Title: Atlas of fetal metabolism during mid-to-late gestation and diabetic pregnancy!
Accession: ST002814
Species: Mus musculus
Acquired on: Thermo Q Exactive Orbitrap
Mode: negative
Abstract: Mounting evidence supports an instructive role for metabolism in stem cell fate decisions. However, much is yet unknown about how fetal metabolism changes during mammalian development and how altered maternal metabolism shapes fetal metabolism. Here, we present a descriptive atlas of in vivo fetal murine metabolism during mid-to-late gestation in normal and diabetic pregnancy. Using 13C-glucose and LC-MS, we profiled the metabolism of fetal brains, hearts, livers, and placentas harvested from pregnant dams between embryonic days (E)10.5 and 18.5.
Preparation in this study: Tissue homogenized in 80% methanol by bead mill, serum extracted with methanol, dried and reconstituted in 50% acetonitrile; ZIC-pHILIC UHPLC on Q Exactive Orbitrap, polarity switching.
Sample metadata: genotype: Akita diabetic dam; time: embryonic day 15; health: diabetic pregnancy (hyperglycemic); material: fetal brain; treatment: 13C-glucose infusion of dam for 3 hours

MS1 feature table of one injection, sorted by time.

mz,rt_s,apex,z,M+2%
160.0961,176,2.7e4,-,-
215.1023,176,2.7e4,-,-
210.0428,176,2.4e4,-,-
111.0068,176,2.3e4,-,-
284.0875,176,2.1e4,-,-
162.0213,176,1.5e4,-,-
217.0022,179,1.7e5,-,-
133.9900,179,9.8e4,-,-
158.0442,179,6.7e4,-,-
255.0875,179,3.6e4,-,-
263.0428,179,3.4e4,-,-
397.1707,179,3.3e4,-,-
184.9512,179,3.0e4,-,-
186.1484,179,2.8e4,-,-
460.1911,179,2.2e4,-,-
422.0853,179,2.2e4,-,-
152.0447,179,2.1e4,-,-
166.0451,179,2.1e4,-,-
160.0233,179,2.0e4,-,-
314.1342,179,1.7e4,-,-
445.0761,179,1.6e4,-,-
162.0110,179,1.6e4,-,-
167.0443,179,1.6e4,-,-
704.3898,179,1.5e4,-,-
103.0414,179,1.3e4,-,-
227.0658,182,1.9e5,1,-
182.9540,182,9.4e4,-,-
182.9557,182,9.3e4,-,-
290.0616,182,6.5e4,-,-
223.0743,182,4.9e4,-,-
252.0863,182,4.5e4,-,-
138.0179,182,3.7e4,-,-
230.1382,182,2.8e4,-,-
197.9617,182,2.7e4,-,-
136.9975,182,2.6e4,-,-
388.1344,182,2.1e4,-,-
249.0480,182,2.1e4,-,-
119.0697,182,2.1e4,-,-
248.1125,182,2.0e4,-,-
197.9562,182,2.0e4,-,-
462.0914,182,1.5e4,-,-
103.0348,182,1.5e4,-,-
206.9482,182,1.5e4,-,-
209.0891,182,1.4e4,-,-
465.1966,182,1.2e4,-,-
446.1757,185,1.5e5,1,-
281.0880,185,2.4e4,-,-
224.0662,185,2.2e4,-,-
413.1215,185,1.9e4,-,-
261.0425,185,1.8e4,-,-
218.0585,185,1.5e4,-,-
158.1169,185,1.4e4,-,-
438.1530,185,1.4e4,-,-
203.0005,185,1.4e4,-,-
173.1167,185,1.3e4,-,-
139.9738,185,1.2e4,-,-
188.9378,188,4.1e4,-,-
149.0451,188,3.9e4,-,-
194.9044,188,3.8e4,-,-
220.9347,188,3.5e4,-,-
162.0665,188,3.2e4,-,-
215.0457,188,2.8e4,-,-
182.0447,188,2.7e4,-,-
103.0496,188,2.6e4,-,-
436.1123,188,2.5e4,-,-
116.0700,188,2.3e4,-,-
218.0878,188,1.8e4,-,-
186.0390,188,1.6e4,-,-
245.0289,188,1.3e4,-,-
281.0976,192,2.1e5,1,-
163.0699,192,1.2e5,-,-
218.1374,192,6.6e4,-,-
298.9120,192,4.2e4,-,-
259.0129,192,3.6e4,-,-
254.0788,192,3.5e4,-,-
310.1142,192,2.5e4,-,-
179.0334,192,2.5e4,-,-
219.0995,192,2.3e4,-,-
100.0387,192,2.2e4,-,-
86.0231,192,1.9e4,-,-
77.0129,192,1.9e4,-,-
237.0536,192,1.8e4,-,-
244.0983,192,1.5e4,-,-
235.9521,192,1.4e4,-,-
256.0759,192,1.4e4,-,-
392.0297,192,1.2e4,-,-
278.0399,192,1.2e4,-,-
240.0839,195,2.2e5,1,-
322.0753,195,9.5e4,-,-
163.0166,195,8.5e4,-,-
429.1888,195,8.1e4,1,-
262.0659,195,5.2e4,-,-
146.0804,195,4.1e4,-,-
309.1110,195,3.7e4,-,-
451.1709,195,3.3e4,-,-
456.2329,195,3.0e4,-,-
222.0757,195,2.9e4,-,-
171.0759,195,2.7e4,-,-
459.1936,195,2.4e4,-,-
445.1974,195,2.4e4,-,-
